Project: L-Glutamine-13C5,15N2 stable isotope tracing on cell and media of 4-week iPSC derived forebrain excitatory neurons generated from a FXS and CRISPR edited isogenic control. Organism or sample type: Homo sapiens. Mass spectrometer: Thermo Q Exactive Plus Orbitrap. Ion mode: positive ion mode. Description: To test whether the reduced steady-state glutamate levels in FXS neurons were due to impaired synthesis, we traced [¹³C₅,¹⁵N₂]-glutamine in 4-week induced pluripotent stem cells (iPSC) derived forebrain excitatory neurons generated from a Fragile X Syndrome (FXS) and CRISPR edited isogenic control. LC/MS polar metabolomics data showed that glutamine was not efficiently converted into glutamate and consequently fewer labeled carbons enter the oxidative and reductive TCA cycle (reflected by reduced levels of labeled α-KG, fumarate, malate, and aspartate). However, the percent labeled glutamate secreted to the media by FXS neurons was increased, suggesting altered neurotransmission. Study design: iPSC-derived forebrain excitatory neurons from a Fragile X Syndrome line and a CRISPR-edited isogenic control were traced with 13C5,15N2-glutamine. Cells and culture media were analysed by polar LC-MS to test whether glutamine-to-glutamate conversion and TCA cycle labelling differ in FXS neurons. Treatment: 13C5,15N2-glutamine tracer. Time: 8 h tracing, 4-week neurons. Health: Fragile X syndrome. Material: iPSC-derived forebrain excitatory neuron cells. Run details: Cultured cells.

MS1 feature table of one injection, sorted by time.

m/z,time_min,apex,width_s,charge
235.080,3.49,1.1e5,53,-
101.071,3.52,7.2e5,79,-
125.082,3.52,5.2e5,96,-
232.118,3.52,2.7e5,22,-
87.056,3.52,2.5e5,90,-
212.033,3.52,7.5e4,46,-
152.118,3.52,7.1e4,10,-
259.129,3.52,6.6e4,16,-
112.040,3.52,5.2e4,19,-
242.284,3.52,5.0e4,11,-
198.076,3.52,4.9e4,9,-
296.052,3.52,4.7e4,13,-
287.127,3.52,4.4e4,11,-
140.082,3.54,8.6e5,59,-
163.098,3.54,4.2e5,82,-
152.082,3.54,3.9e5,96,-
100.051,3.54,3.1e5,84,-
148.087,3.54,2.7e5,93,-
138.103,3.54,2.3e5,80,-
85.040,3.54,1.4e5,53,-
297.000,3.54,7.6e4,10,-
136.087,3.56,7.0e5,84,1
138.066,3.56,3.8e5,102,-
166.098,3.56,2.9e5,97,-
123.067,3.56,2.6e5,74,-
129.066,3.56,1.5e5,126,-
154.050,3.56,1.5e5,14,-
204.124,3.56,1.0e5,62,-
239.070,3.56,8.2e4,34,-
260.103,3.56,5.3e4,13,-
200.093,3.56,4.6e4,11,-
143.082,3.59,8.4e5,32,-
139.123,3.59,7.8e5,70,-
99.056,3.59,6.7e5,102,-
125.071,3.59,6.4e5,198,-
137.082,3.59,4.9e5,92,-
268.118,3.59,3.5e5,27,-
154.098,3.59,3.5e5,93,-
150.103,3.59,2.6e5,92,-
164.093,3.59,2.3e5,53,-
